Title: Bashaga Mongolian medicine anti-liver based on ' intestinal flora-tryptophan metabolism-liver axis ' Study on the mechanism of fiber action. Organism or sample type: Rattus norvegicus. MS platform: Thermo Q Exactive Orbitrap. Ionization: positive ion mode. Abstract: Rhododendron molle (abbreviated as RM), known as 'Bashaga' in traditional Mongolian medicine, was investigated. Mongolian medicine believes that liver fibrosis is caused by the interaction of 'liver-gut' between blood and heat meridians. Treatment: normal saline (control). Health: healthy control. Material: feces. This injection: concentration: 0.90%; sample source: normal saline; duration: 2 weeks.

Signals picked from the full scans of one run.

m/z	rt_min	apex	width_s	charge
262.140	2.24	3.2e5	11	-
282.119	2.24	2.6e5	11	-
102.056	2.24	2.2e5	9	-
114.972	2.24	1.6e5	45	-
128.971	2.24	1.5e5	36	-
298.104	2.24	1.3e5	13	-
203.107	2.24	9.2e4	34	-
277.140	2.28	1.2e6	15	1
336.156	2.28	9.8e5	30	-
150.056	2.28	8.4e5	21	-
176.960	2.28	6.5e5	51	-
176.972	2.28	4.9e5	38	-
158.949	2.28	4.7e5	13	-
186.957	2.28	3.9e5	32	-
199.976	2.28	3.4e5	13	-
244.986	2.28	3.2e5	9	-
127.051	2.28	2.9e5	17	-
145.061	2.28	2.7e5	9	-
134.045	2.28	2.5e5	9	-
151.058	2.28	2.4e5	6	-
176.056	2.28	2.4e5	9	-
139.982	2.28	2.2e5	30	-
143.997	2.28	2.0e5	47	-
185.949	2.28	1.9e5	19	-
156.966	2.28	1.8e5	36	-
167.463	2.28	1.6e5	9	-
199.181	2.28	1.6e5	45	-
158.045	2.28	1.5e5	9	-
324.217	2.28	1.4e5	17	-
162.055	2.28	8.7e4	43	-
140.952	2.31	7.4e5	104	-
172.957	2.31	3.4e5	13	-
202.951	2.31	3.2e5	13	-
183.081	2.31	3.0e5	58	-
274.104	2.31	2.4e5	11	-
178.050	2.31	2.0e5	26	-
207.965	2.31	1.8e5	41	-
210.088	2.31	1.6e5	11	-
141.983	2.31	1.6e5	11	-
295.871	2.31	1.3e5	9	-
275.889	2.31	9.5e4	11	-
124.957	2.31	8.3e4	38	-
155.975	2.35	1.6e6	19	-
145.134	2.35	1.1e6	13	-
173.985	2.35	3.8e5	11	-
171.077	2.35	2.6e5	19	-
119.086	2.35	9.1e4	24	-
138.043	2.42	1.8e6	8	-
169.036	2.42	1.5e6	8	-
426.197	2.42	1.3e6	15	-
226.071	2.42	1.0e6	8	-
266.089	2.42	8.0e5	11	-
231.098	2.42	6.6e5	15	-
206.139	2.42	6.4e5	15	-
280.176	2.42	6.3e5	26	-
140.034	2.42	6.3e5	15	-
212.140	2.42	5.0e5	11	-
224.140	2.42	4.9e5	17	-
145.050	2.42	4.1e5	11	-
115.039	2.42	3.2e5	11	-
128.107	2.42	3.0e5	13	-
188.092	2.46	1.9e6	15	-
220.101	2.46	1.9e6	8	-
154.025	2.46	1.9e6	8	-
195.113	2.46	1.8e6	13	-
329.171	2.46	1.7e6	13	-
227.103	2.46	1.6e6	13	-
217.119	2.46	1.4e6	11	-
297.145	2.46	1.4e6	15	-
160.108	2.46	1.4e6	8	-
286.129	2.46	1.3e6	13	-
150.078	2.46	1.3e6	8	-
110.035	2.46	1.3e6	8	-
134.060	2.46	1.2e6	8	-
273.145	2.46	1.2e6	15	-
126.055	2.46	1.1e6	15	-
268.118	2.46	1.1e6	8	-
154.098	2.46	1.0e6	8	-
304.151	2.46	1.0e6	17	-
171.113	2.46	9.4e5	15	-
214.144	2.46	9.4e5	13	-
224.092	2.46	9.1e5	13	-
256.118	2.46	8.6e5	15	-
202.119	2.46	8.5e5	15	-
250.165	2.46	8.4e5	8	-
303.119	2.46	8.4e5	11	-
288.156	2.46	8.1e5	17	-
200.128	2.46	7.8e5	13	-
188.128	2.46	7.7e5	28	-
114.055	2.46	7.5e5	8	-
245.114	2.46	7.2e5	11	-
181.097	2.46	7.0e5	15	-
269.161	2.46	7.0e5	10	-
156.077	2.46	6.8e5	25	-
393.286	2.46	6.7e5	8	-
231.134	2.46	6.6e5	19	-
140.107	2.46	6.5e5	8	-
274.093	2.46	6.4e5	13	-
318.155	2.46	6.4e5	6	-
302.135	2.46	6.4e5	13	-
371.182	2.46	6.3e5	15	-
174.076	2.46	6.3e5	11	-
128.071	2.46	6.2e5	17	-
232.101	2.46	6.2e5	8	-
158.118	2.46	6.1e5	17	-
254.114	2.46	6.0e5	15	-
250.111	2.46	5.5e5	11	-
186.113	2.46	5.5e5	17	-
234.098	2.46	5.5e5	11	-
373.197	2.46	5.5e5	17	-
124.076	2.46	5.4e5	8	-
316.151	2.46	5.3e5	13	-
232.118	2.46	5.2e5	15	-
305.135	2.46	5.2e5	17	-
336.165	2.46	4.8e5	6	-
123.056	2.46	4.5e5	15	-
185.129	2.46	4.1e5	28	-
228.098	2.46	4.1e5	15	-
306.145	2.46	3.9e5	15	-
218.103	2.46	3.9e5	13	-
268.129	2.46	3.9e5	21	-
276.156	2.46	3.7e5	21	-
147.113	2.46	3.7e5	30	-
256.082	2.46	3.6e5	15	-
122.060	2.46	3.6e5	53	-
333.166	2.46	3.5e5	11	-
325.113	2.46	3.4e5	11	-
359.182	2.46	3.3e5	15	-
303.156	2.46	3.3e5	17	-
276.145	2.46	2.9e5	8	-
290.124	2.46	2.9e5	11	-
112.040	2.46	2.9e5	6	-
125.071	2.46	2.7e5	8	-
347.145	2.46	2.6e5	15	-
139.039	2.46	2.2e5	13	-
361.172	2.46	2.0e5	15	-
200.103	2.49	1.6e6	13	-
274.140	2.49	1.4e6	15	-
213.124	2.49	1.3e6	17	-
204.135	2.49	1.3e6	8	-
236.113	2.49	1.3e6	13	-
289.140	2.49	1.2e6	13	-
130.050	2.49	1.1e6	15	-
283.129	2.49	1.1e6	21	-
186.124	2.49	1.1e6	10	-
202.144	2.49	9.8e5	17	-
257.150	2.49	8.9e5	17	-
204.123	2.49	8.1e5	19	-
268.093	2.49	8.0e5	10	-
282.134	2.49	7.1e5	17	-
218.085	2.49	6.9e5	10	-
215.103	2.49	6.6e5	15	-
226.119	2.49	5.5e5	25	-
169.097	2.49	4.7e5	32	-
175.119	2.49	4.4e5	11	-
155.034	2.49	4.2e5	10	-
333.177	2.49	3.4e5	8	-
301.151	2.49	3.4e5	13	-
289.151	2.49	2.7e5	13	-
331.150	2.49	2.2e5	17	-
264.098	2.49	2.0e5	13	-
260.197	2.53	1.5e6	13	-
244.129	2.53	1.4e6	13	-
288.203	2.53	1.1e6	11	-
291.155	2.53	1.0e6	10	-
240.087	2.53	9.6e5	13	-
286.140	2.53	8.6e5	17	-
300.145	2.53	7.4e5	13	-
287.124	2.53	7.2e5	17	-
271.129	2.53	7.2e5	21	-
201.124	2.53	6.9e5	17	-
314.171	2.53	6.6e5	28	-
127.039	2.53	6.1e5	27	-
190.071	2.53	5.0e5	13	-
315.155	2.53	4.9e5	13	-
197.093	2.53	4.1e5	21	-
324.192	2.53	3.6e5	23	-
317.171	2.53	3.6e5	10	-
167.082	2.53	3.4e5	13	-
346.161	2.53	2.8e5	10	-
187.145	2.53	2.7e5	25	-
148.061	2.53	2.5e5	15	-
214.119	2.56	1.8e6	15	-
212.103	2.56	1.7e6	11	-
227.139	2.56	1.6e6	17	-
262.111	2.56	1.6e6	8	1
294.119	2.56	1.5e6	11	-
253.082	2.56	1.5e6	15	-
229.119	2.56	1.4e6	13	-
194.118	2.56	1.3e6	8	-
224.128	2.56	1.3e6	8	-
218.139	2.56	1.3e6	13	-
190.144	2.56	1.3e6	8	-
246.145	2.56	1.2e6	13	-
221.129	2.56	1.1e6	8	-
211.108	2.56	1.1e6	19	-
300.192	2.56	1.0e6	8	-
242.103	2.56	1.0e6	15	-
256.129	2.56	1.0e6	11	-
313.176	2.56	1.0e6	21	-
285.145	2.56	1.0e6	17	-
242.114	2.56	9.9e5	15	-
213.135	2.56	9.8e5	6	-
298.177	2.56	9.2e5	13	-
167.118	2.56	8.5e5	11	-
342.155	2.56	8.3e5	13	-
260.150	2.56	8.0e5	13	-
198.076	2.56	7.9e5	17	-
270.134	2.56	7.7e5	11	-
199.108	2.56	7.6e5	23	-
137.108	2.56	7.1e5	13	-
312.145	2.56	6.9e5	11	-
296.161	2.56	6.8e5	13	-
258.145	2.56	6.2e5	15	-
182.118	2.56	6.2e5	8	-
208.097	2.56	6.1e5	8	-
284.161	2.56	5.8e5	13	-
230.103	2.56	5.8e5	19	-
318.166	2.56	5.7e5	21	-
342.166	2.56	5.5e5	15	-
257.113	2.56	5.3e5	21	-
185.092	2.56	5.0e5	13	-
294.218	2.56	4.9e5	8	-
175.108	2.56	4.9e5	15	-
216.160	2.56	4.7e5	8	-
312.156	2.56	4.7e5	21	-
222.113	2.56	4.6e5	13	-
300.156	2.56	4.4e5	21	-
316.102	2.56	4.3e5	11	-
114.067	2.56	4.2e5	40	-
254.187	2.56	4.1e5	13	-
129.103	2.56	4.1e5	8	-
294.145	2.56	4.0e5	28	-
278.160	2.56	3.9e5	8	-
240.134	2.56	3.8e5	19	-
121.065	2.56	3.8e5	17	-
328.187	2.56	3.6e5	30	-
111.045	2.56	3.3e5	32	-
232.130	2.56	3.2e5	13	-
357.166	2.56	3.1e5	15	-
317.183	2.56	3.0e5	21	-
298.129	2.56	2.9e5	15	-
369.166	2.56	2.9e5	19	-
298.140	2.56	2.9e5	25	-
149.108	2.56	2.8e5	17	-
153.066	2.56	2.8e5	19	-
281.114	2.56	2.6e5	13	-
334.161	2.56	2.6e5	13	-
356.146	2.56	2.3e5	13	-
179.118	2.56	2.3e5	17	-
170.118	2.56	2.1e5	21	-
245.150	2.60	1.7e6	11	-
225.124	2.60	1.6e6	28	-
267.134	2.60	1.5e6	21	-
228.135	2.60	1.5e6	13	-
160.097	2.60	1.2e6	8	-
148.040	2.60	1.1e6	8	-
194.082	2.60	1.1e6	11	-
184.108	2.60	9.7e5	13	-
241.119	2.60	9.0e5	19	-
216.135	2.60	8.3e5	11	-
310.177	2.60	8.0e5	13	-
287.160	2.60	7.5e5	19	-
239.103	2.60	7.4e5	13	-
142.087	2.60	6.9e5	13	-
279.102	2.60	6.7e5	11	-
238.108	2.60	6.7e5	15	-
264.134	2.60	6.6e5	21	-
263.105	2.60	6.6e5	8	-
210.077	2.60	6.6e5	15	-
269.114	2.60	6.4e5	13	-
207.113	2.60	6.0e5	21	-
309.145	2.60	6.0e5	11	-
183.113	2.60	6.0e5	13	-
282.145	2.60	5.7e5	15	-
275.124	2.60	5.7e5	11	-
354.203	2.60	5.6e5	23	-
301.140	2.60	5.3e5	15	-
241.155	2.60	5.2e5	19	-
353.171	2.60	5.0e5	21	-
245.161	2.60	5.0e5	11	-
193.098	2.60	4.7e5	15	-
216.087	2.60	4.5e5	13	-
339.156	2.60	3.8e5	26	-
284.150	2.60	3.8e5	25	-
299.125	2.60	3.7e5	23	-
328.151	2.60	3.7e5	11	-
117.960	2.60	3.6e5	49	-
168.102	2.60	3.4e5	19	-
348.177	2.60	3.4e5	13	-
192.102	2.60	3.3e5	36	-
228.051	2.60	3.3e5	15	-
375.188	2.60	3.3e5	13	-
266.150	2.60	3.2e5	32	-
399.177	2.60	3.1e5	11	-
296.125	2.60	3.0e5	13	-
289.176	2.60	2.9e5	23	-
244.166	2.60	2.8e5	13	-
285.109	2.60	2.7e5	15	-
326.160	2.60	2.6e5	8	-
310.140	2.60	2.5e5	19	-
254.150	2.60	2.3e5	19	-
139.982	2.60	2.1e5	21	-
281.150	2.63	1.6e6	19	-
253.155	2.63	1.2e6	19	-
252.123	2.63	1.1e6	19	-
254.139	2.63	9.0e5	15	-
154.087	2.63	8.9e5	13	-
280.166	2.63	8.6e5	9	-
160.134	2.63	6.5e5	15	-
318.203	2.63	5.4e5	11	-
330.166	2.63	5.0e5	19	-
332.182	2.63	4.0e5	17	-
251.139	2.67	1.8e6	21	-
181.134	2.67	6.9e5	15	-
231.146	2.67	6.7e5	15	-
234.124	2.67	6.2e5	11	-
346.198	2.67	5.7e5	13	-
162.113	2.67	3.6e5	11	-
513.308	2.67	3.4e5	9	-
279.134	2.70	1.7e6	9	-
208.134	2.70	9.5e5	11	-
343.187	2.70	9.3e5	23	-
360.213	2.70	7.9e5	13	-
276.135	2.70	7.7e5	15	-
200.092	2.70	7.3e5	15	-
270.145	2.70	6.7e5	25	-
295.129	2.70	6.2e5	13	-
272.161	2.70	5.2e5	21	-
371.193	2.70	5.1e5	9	-
180.066	2.70	4.4e5	23	-
341.182	2.70	4.4e5	11	-
284.125	2.70	4.2e5	21	-
282.182	2.70	3.8e5	19	-
359.193	2.70	3.7e5	9	-
213.160	2.70	3.7e5	19	-
238.144	2.70	3.7e5	15	-
258.134	2.70	3.6e5	40	-
285.156	2.70	3.2e5	17	-
139.076	2.70	3.0e5	32	-
344.182	2.70	3.0e5	32	-
294.134	2.70	2.7e5	17	-
479.188	2.70	2.5e5	13	-
255.134	2.74	1.8e6	19	-
219.134	2.74	1.8e6	9	-
260.161	2.74	1.6e6	11	-
149.060	2.74	1.4e6	9	-
111.969	2.74	1.4e6	64	-
243.134	2.74	1.3e6	25	-
199.145	2.74	1.1e6	9	-
148.112	2.74	1.0e6	11	-
511.292	2.74	9.3e5	6	-
219.113	2.74	8.9e5	11	-
110.522	2.74	8.8e5	17	-
253.119	2.74	8.7e5	26	-
338.171	2.74	7.6e5	13	-
228.124	2.74	7.3e5	23	-
266.139	2.74	6.8e5	19	-
242.150	2.74	6.3e5	11	-
114.965	2.74	6.0e5	49	-
197.129	2.74	5.9e5	19	-
329.182	2.74	5.8e5	11	-
125.965	2.74	5.8e5	109	-
267.171	2.74	5.3e5	30	-
355.151	2.74	5.2e5	11	-
301.176	2.74	5.1e5	15	-
220.109	2.74	5.0e5	11	-
206.118	2.74	4.9e5	9	-
350.171	2.74	4.8e5	19	-
214.108	2.74	4.4e5	28	-
307.166	2.74	4.2e5	28	-
265.119	2.74	4.1e5	28	-
221.092	2.74	4.1e5	9	-
112.967	2.74	3.7e5	66	-
324.156	2.74	3.4e5	23	-
228.087	2.74	3.4e5	25	-
318.145	2.74	3.4e5	11	-
312.192	2.74	3.4e5	15	-
325.140	2.74	3.3e5	23	-
382.197	2.74	2.9e5	28	-
352.187	2.74	2.9e5	28	-
307.129	2.74	2.7e5	28	-
126.092	2.74	2.6e5	19	-
101.060	2.74	2.2e5	9	-
202.108	2.77	1.6e6	13	-
216.124	2.77	1.2e6	11	-
184.097	2.77	1.2e6	11	-
116.071	2.77	1.1e6	38	-
199.976	2.77	8.2e5	26	-
172.957	2.77	8.0e5	60	-
154.050	2.77	7.8e5	13	-
302.139	2.77	7.7e5	6	-
237.124	2.77	7.5e5	17	-
218.093	2.77	7.3e5	8	-
299.172	2.77	6.8e5	11	-
143.118	2.77	6.7e5	8	-
293.150	2.77	5.9e5	23	-
235.144	2.77	5.7e5	26	-
180.990	2.77	5.7e5	45	-
140.071	2.77	5.7e5	26	-
